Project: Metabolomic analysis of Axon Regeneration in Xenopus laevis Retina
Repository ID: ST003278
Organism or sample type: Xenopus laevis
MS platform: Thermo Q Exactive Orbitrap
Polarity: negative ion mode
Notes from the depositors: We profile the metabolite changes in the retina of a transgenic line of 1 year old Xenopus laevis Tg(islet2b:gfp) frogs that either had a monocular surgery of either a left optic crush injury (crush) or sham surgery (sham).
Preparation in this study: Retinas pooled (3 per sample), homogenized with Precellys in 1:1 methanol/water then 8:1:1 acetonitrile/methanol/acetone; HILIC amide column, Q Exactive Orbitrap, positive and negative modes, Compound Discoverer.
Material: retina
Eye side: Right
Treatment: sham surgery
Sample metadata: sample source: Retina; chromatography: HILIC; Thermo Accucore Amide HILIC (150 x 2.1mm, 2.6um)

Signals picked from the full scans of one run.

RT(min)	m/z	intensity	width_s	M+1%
0.31	224.983	3.5e3	32	-
0.33	92.927	1.6e4	7	-
0.33	94.924	9.7e3	7	-
0.33	84.950	6.8e3	8	-
0.33	105.018	6.1e3	10	-
0.33	197.799	4.8e3	8	-
0.33	163.907	4.1e3	8	-
0.33	141.020	4.1e3	5	-
0.33	179.841	3.6e3	19	-
0.33	622.354	3.5e3	5	-
0.34	138.005	5.4e4	5	-
0.34	259.001	2.3e4	32	-
0.34	213.982	1.8e4	31	-
0.34	197.803	1.7e4	15	-
0.34	432.097	1.0e4	8	-
0.34	222.811	8.5e3	18	-
0.34	286.089	4.5e3	6	-
0.34	218.987	3.6e3	12	-
0.34	536.066	3.2e3	6	-
0.36	116.024	4.8e3	17	-
0.36	159.007	3.3e3	25	-
0.38	94.003	4.0e3	22	-
0.40	142.896	3.5e4	6	-
0.40	107.993	2.0e4	9	-
0.41	138.005	5.6e4	15	-
0.41	128.959	4.9e4	4	-
0.41	248.961	4.6e4	4	-
0.41	316.948	2.5e4	4	-
0.41	137.008	2.2e4	4	-
0.41	121.003	2.0e4	32	-
0.41	129.975	1.9e4	4	-
0.41	116.927	1.9e4	4	-
0.41	119.946	1.6e4	4	-
0.41	264.935	1.6e4	4	-
0.41	263.115	1.5e4	4	-
0.41	159.844	1.4e4	4	-
0.41	196.947	1.4e4	4	-
0.41	384.936	1.2e4	5	-
0.41	148.949	1.2e4	4	-
0.41	279.056	1.1e4	5	-
0.41	131.035	1.0e4	7	-
0.41	405.205	1.0e4	6	-
0.41	202.802	9.5e3	15	-
0.41	258.819	9.3e3	4	-
0.41	144.977	8.5e3	5	-
0.41	332.922	8.4e3	7	-
0.41	469.713	8.2e3	13	-
0.41	256.822	7.8e3	6	-
0.41	409.192	7.7e3	5	-
0.41	116.003	7.6e3	5	-
0.41	172.028	7.3e3	6	-
0.41	251.115	7.1e3	20	-
0.41	373.215	6.7e3	12	-
0.41	789.442	6.6e3	7	-
0.41	172.148	6.5e3	19	-
0.41	286.073	6.3e3	12	-
0.41	199.800	5.9e3	7	-
0.41	408.179	5.8e3	6	-
0.41	195.804	5.7e3	10	-
0.41	268.061	5.7e3	7	-
0.41	197.963	5.3e3	8	-
0.41	424.211	5.3e3	7	-
0.41	265.139	4.9e3	5	-
0.41	260.104	4.9e3	5	-
0.41	425.205	4.7e3	7	-
0.41	136.909	4.2e3	9	-
0.41	75.007	4.2e3	16	-
0.41	173.095	3.9e3	12	-
0.41	310.120	3.7e3	10	-
0.41	149.968	3.6e3	12	-
0.41	88.003	3.5e3	9	-
0.41	411.653	3.3e3	12	-
0.41	119.007	3.1e3	12	-
0.43	179.863	3.3e3	15	-
0.45	138.859	5.0e4	8	-
0.45	142.896	1.8e4	12	-
0.52	160.838	3.3e3	13	-
0.54	107.993	1.9e4	10	-
0.55	196.811	2.7e4	6	-
0.55	174.094	2.4e4	13	-
0.55	189.858	1.8e4	15	-
0.57	68.994	5.1e4	10	-
0.57	144.923	7.1e3	18	-
0.57	208.059	4.5e3	13	-
0.59	298.943	4.4e4	9	-
0.59	148.951	1.0e4	4	-
0.59	355.230	9.6e3	5	-
0.59	87.002	7.8e3	4	-
0.59	260.099	6.0e3	5	-
0.59	489.278	3.8e3	4	-
0.61	271.136	6.4e3	4	-
0.62	194.988	4.1e4	10	-
0.62	144.991	3.6e4	7	5
0.64	138.859	5.3e4	7	-
0.64	231.071	4.3e4	4	-
0.64	218.817	3.8e4	4	-
0.64	220.814	3.2e4	4	-
0.64	91.004	2.4e4	5	-
0.64	128.959	2.2e4	4	-
0.64	142.896	2.1e4	7	-
0.64	197.802	2.1e4	4	-
0.64	102.956	2.1e4	4	-
0.64	498.280	1.8e4	4	-
0.64	438.244	1.5e4	5	-
0.64	92.927	1.4e4	5	-
0.64	129.975	1.0e4	4	-
0.64	94.924	9.6e3	6	-
0.64	512.296	9.5e3	4	-
0.64	117.020	8.7e3	6	-
0.64	339.233	8.7e3	3	-
0.64	104.953	8.5e3	4	-
0.64	301.100	5.9e3	5	-
0.64	116.003	5.6e3	8	-
0.64	215.073	5.4e3	4	-
0.64	486.069	5.0e3	7	-
0.64	118.930	4.9e3	13	-
0.64	146.965	4.3e3	9	-
0.64	247.128	3.4e3	5	-
0.64	90.009	3.3e3	8	-
0.64	485.268	3.3e3	10	-
0.66	265.148	4.2e4	23	-
0.67	187.041	4.0e4	12	-
0.69	297.153	3.7e4	5	18
0.69	339.200	2.6e4	13	16
0.69	182.996	1.2e4	5	-
0.69	224.971	1.2e4	5	-
0.69	122.975	9.7e3	5	-
0.69	213.963	5.0e3	4	-
0.71	135.970	4.5e4	12	-
0.71	224.803	4.3e4	8	-
0.71	318.737	3.3e4	3	-
0.71	187.860	2.4e4	8	-
0.71	137.008	1.5e4	3	-
0.71	156.056	1.5e4	6	-
0.71	184.991	1.4e4	4	-
0.71	316.948	8.8e3	4	-
0.71	264.935	5.9e3	13	-
0.71	423.223	5.9e3	13	-
0.71	119.946	5.7e3	12	-
0.73	68.994	5.8e4	4	-
0.73	138.005	3.5e4	4	-
0.73	197.802	3.1e4	7	-
0.73	197.802	2.7e4	10	-
0.73	148.951	1.0e4	5	-
0.73	355.230	9.2e3	6	-
0.73	260.099	8.9e3	6	-
0.73	131.035	4.3e3	4	-
0.73	332.123	4.3e3	4	-
0.73	133.991	3.5e3	15	-
0.73	187.018	3.2e3	25	-
0.74	159.868	1.7e4	4	-
0.74	86.006	3.7e3	7	-
0.76	271.136	1.1e4	6	-
0.76	413.650	5.4e3	7	-
0.76	415.647	4.8e3	5	-
0.76	411.653	4.6e3	6	-
0.76	506.708	3.9e3	7	-
0.76	179.879	3.6e3	4	-
0.76	87.714	3.2e3	10	-
0.76	181.838	3.1e3	9	-
0.78	161.841	5.4e4	6	-
0.78	167.836	4.7e4	6	-
0.78	209.833	4.2e4	5	-
0.78	241.758	3.8e4	7	-
0.78	163.839	3.3e4	5	-
0.78	169.833	3.0e4	8	-
0.78	199.799	2.9e4	5	-
0.78	166.832	2.8e4	5	-
0.78	239.760	2.6e4	7	-
0.78	208.934	2.0e4	8	-
0.78	177.844	1.5e4	4	-
0.78	309.102	1.5e4	12	-
0.78	116.927	1.4e4	4	-
0.78	171.831	1.4e4	6	-
0.78	179.841	1.2e4	6	-
0.78	222.811	1.0e4	5	-
0.78	182.874	9.0e3	4	-
0.78	215.073	9.0e3	8	-
0.78	199.799	9.0e3	16	-
0.78	203.844	9.0e3	4	-
0.78	339.233	8.9e3	6	-
0.78	134.894	8.4e3	7	-
0.78	169.834	8.3e3	10	-
0.78	247.810	6.9e3	9	-
0.78	163.846	6.7e3	5	-
0.78	293.180	6.4e3	15	-
0.78	173.828	6.4e3	12	-
0.78	210.931	5.9e3	16	-
0.78	211.830	4.9e3	6	-
0.78	157.862	4.7e3	6	-
0.78	504.711	4.7e3	5	-
0.78	249.808	4.5e3	8	-
0.78	194.905	4.0e3	17	-
0.78	499.283	3.9e3	13	-
0.78	136.891	3.6e3	5	-
0.78	180.813	3.5e3	18	-
0.78	153.868	3.2e3	14	-
0.78	206.789	3.2e3	9	-
0.80	159.844	3.2e4	5	-
0.80	243.755	2.6e4	6	-
0.80	188.986	1.3e4	8	-
0.80	335.797	9.3e3	4	-
0.80	245.752	8.3e3	6	-
0.80	160.007	8.1e3	7	-
0.80	333.800	7.6e3	5	-
0.80	171.830	6.7e3	9	-
0.80	488.075	6.6e3	5	-
0.80	165.836	6.2e3	5	-
0.80	266.151	6.2e3	14	-
0.80	207.012	4.7e3	4	-
0.80	201.057	4.5e3	8	-
0.80	286.912	4.1e3	13	-
0.80	204.791	3.8e3	10	-
0.81	289.744	1.6e4	12	-
0.81	230.766	1.6e4	7	-
0.81	287.747	1.6e4	13	-
0.81	232.764	1.6e4	7	-
0.81	234.761	1.2e4	6	-
0.81	186.045	1.2e4	15	-
0.81	211.018	9.6e3	17	-
0.81	291.741	5.9e3	6	-
0.81	236.759	5.1e3	6	-
0.81	136.990	3.7e3	10	-
0.81	170.832	3.4e3	18	-
0.83	324.700	6.3e3	7	-
0.83	322.702	5.2e3	6	-
0.83	276.714	3.9e3	7	-
0.92	270.751	6.6e3	10	-
0.92	218.963	6.4e3	12	-
0.94	82.971	4.8e4	8	-
0.94	187.041	3.0e4	8	-
0.95	180.972	3.5e4	7	-
0.95	126.904	3.3e4	10	-
0.95	248.960	2.5e4	7	-
0.95	316.739	1.8e4	12	-
0.95	128.959	1.7e4	4	-
0.95	318.737	9.2e3	10	-
0.95	84.950	9.0e3	8	-
0.95	316.948	8.9e3	6	-
0.95	172.910	6.5e3	8	-
0.95	384.936	5.0e3	6	-
0.95	107.993	5.0e3	4	-
0.95	207.012	4.8e3	7	-
0.95	170.944	4.4e3	8	-
0.95	105.959	3.8e3	7	-
0.95	91.001	3.8e3	6	-
0.95	213.963	3.7e3	8	-
0.95	133.991	3.3e3	5	-
0.97	68.994	3.7e4	7	-
0.97	139.001	2.2e4	7	-
0.97	129.975	1.1e4	7	-
0.97	116.927	1.1e4	5	-
0.97	124.983	4.9e3	4	-
0.97	268.753	4.7e3	10	-
0.97	208.985	4.4e3	5	-
0.97	245.947	3.6e3	8	-
0.97	198.040	3.4e3	7	-
0.99	332.091	2.6e4	6	16
0.99	226.801	2.5e4	21	-
0.99	231.931	1.8e4	18	-
0.99	342.120	8.2e3	6	-
0.99	228.798	8.1e3	22	-
0.99	162.841	6.0e3	8	-
1.01	158.846	3.7e4	5	-
1.01	82.953	2.7e4	8	-
1.01	196.811	2.7e4	14	-
1.01	209.833	2.0e4	10	-
1.01	128.959	1.9e4	3	-
1.01	189.857	1.8e4	4	-
1.01	146.965	1.3e4	6	-
1.01	114.989	1.2e4	12	-
1.01	257.819	9.3e3	8	-
1.01	196.946	7.4e3	7	-
1.01	203.844	4.4e3	10	-
1.01	104.953	3.9e3	8	-
1.01	452.923	3.7e3	8	-
1.01	206.789	3.4e3	8	-
1.01	177.844	3.3e3	10	-
1.01	171.870	3.2e3	10	-
1.02	170.870	2.5e4	8	-
1.02	172.867	1.6e4	8	-
1.02	252.778	4.0e3	4	-
1.02	254.775	3.1e3	6	-
1.04	186.001	9.7e3	6	-
1.06	166.832	2.1e4	8	-
1.06	216.876	4.2e3	4	-
1.08	155.873	5.2e4	8	-
1.08	185.865	3.5e4	4	-
1.08	255.822	2.3e4	4	-
1.08	138.859	2.2e4	8	-
1.08	157.871	2.0e4	7	-
1.08	232.764	1.8e4	7	-
1.08	230.766	1.8e4	7	-
1.08	112.987	1.5e4	5	-
1.08	143.864	1.0e4	6	-
1.08	110.975	9.8e3	13	-
1.08	234.761	9.7e3	9	-
1.08	189.931	9.5e3	5	-
1.08	159.868	9.5e3	6	-
1.08	119.946	7.2e3	5	-
1.08	488.075	5.7e3	10	-
1.08	259.816	5.0e3	8	-
1.08	220.814	4.8e3	13	-
1.08	179.902	4.6e3	12	-
1.08	126.880	4.3e3	8	-
1.08	121.943	4.1e3	6	-
1.08	236.759	3.5e3	8	-
1.08	238.858	3.5e3	5	-
1.08	183.848	3.5e3	4	-
1.08	236.005	3.3e3	6	-
1.08	161.849	3.2e3	10	-
1.09	191.855	5.2e4	4	-
1.09	222.830	2.8e4	6	-
1.09	224.827	2.7e4	5	-
1.09	107.993	2.1e4	5	-
1.09	141.867	1.5e4	4	-
1.09	159.878	1.0e4	6	-
1.09	161.875	8.8e3	4	-
1.09	226.824	7.7e3	4	-
1.09	159.994	6.1e3	13	-
1.09	186.864	3.5e3	3	-
1.11	212.884	1.4e4	7	-
1.18	213.916	1.4e4	4	-
1.18	191.854	1.4e4	5	-
1.18	159.868	7.1e3	4	-
1.20	188.932	6.5e3	3	-
1.22	292.896	3.3e4	6	-
1.22	180.899	2.8e4	12	-
1.22	146.938	2.4e4	6	-
1.22	189.931	1.7e4	9	-
1.22	265.877	1.6e4	9	-
1.22	235.926	1.6e4	6	-
1.22	258.916	1.5e4	6	-
1.22	170.870	1.2e4	18	-
1.22	316.948	1.1e4	12	-
1.22	122.893	1.0e4	8	-
1.22	237.886	9.8e3	9	-
1.22	336.859	9.7e3	7	-
1.22	210.884	8.3e3	12	-
1.22	182.896	7.2e3	17	-
1.22	353.849	6.1e3	7	-
1.22	248.887	4.7e3	23	-
1.22	267.875	4.4e3	12	-
1.22	343.820	3.8e3	12	-
1.22	326.903	3.3e3	12	-
1.22	498.784	3.1e3	9	-
1.23	186.897	5.2e4	6	-
1.23	68.994	4.4e4	6	-
1.23	180.972	4.2e4	6	-
1.23	213.916	4.2e4	4	-
1.23	242.899	4.0e4	10	-
1.23	129.975	3.6e4	6	-
1.23	195.905	3.1e4	10	-
1.23	185.865	2.9e4	4	-
1.23	82.971	2.8e4	5	-
1.23	128.959	2.3e4	5	-
1.23	138.859	2.2e4	4	-
1.23	242.896	1.8e4	10	-
1.23	275.906	1.3e4	5	-
1.23	199.886	1.2e4	18	-
1.23	196.946	8.1e3	5	-
1.23	149.912	8.1e3	6	-
1.23	255.770	8.0e3	9	-
1.23	253.773	7.1e3	10	-
1.23	163.928	6.7e3	9	-
1.23	158.978	6.5e3	10	-
1.23	384.936	6.5e3	10	-
1.23	136.909	6.4e3	6	-
1.23	214.892	6.3e3	6	-
1.23	252.916	5.7e3	10	-
1.23	180.878	5.4e3	7	-
1.23	370.839	5.4e3	12	-
1.23	153.899	5.3e3	5	-
1.23	326.830	4.8e3	9	-
1.23	222.913	4.4e3	13	-
1.23	332.922	4.4e3	9	-
1.23	161.884	4.0e3	12	-
1.23	205.923	3.9e3	13	-
1.23	247.810	3.7e3	9	-
1.23	209.919	3.7e3	10	-
1.23	191.928	3.4e3	6	-
1.23	216.871	3.3e3	7	-
1.23	198.890	3.3e3	9	-
1.23	291.900	3.1e3	15	-
1.23	108.934	3.1e3	14	-
1.23	257.768	3.1e3	10	-
1.23	307.856	3.1e3	7	-
1.27	193.815	1.5e4	5	-
1.27	214.874	6.8e3	9	-
1.27	269.907	3.4e3	7	-
1.29	102.956	9.2e3	14	-
1.29	110.975	5.4e3	17	-
1.29	104.953	3.1e3	16	-
1.30	240.902	5.8e4	9	15
1.30	185.865	4.6e4	5	-
1.30	213.916	3.2e4	4	-
1.30	141.867	2.2e4	4	-
1.30	139.001	1.7e4	8	-
1.30	175.981	1.4e4	10	-
1.30	178.880	1.2e4	10	-
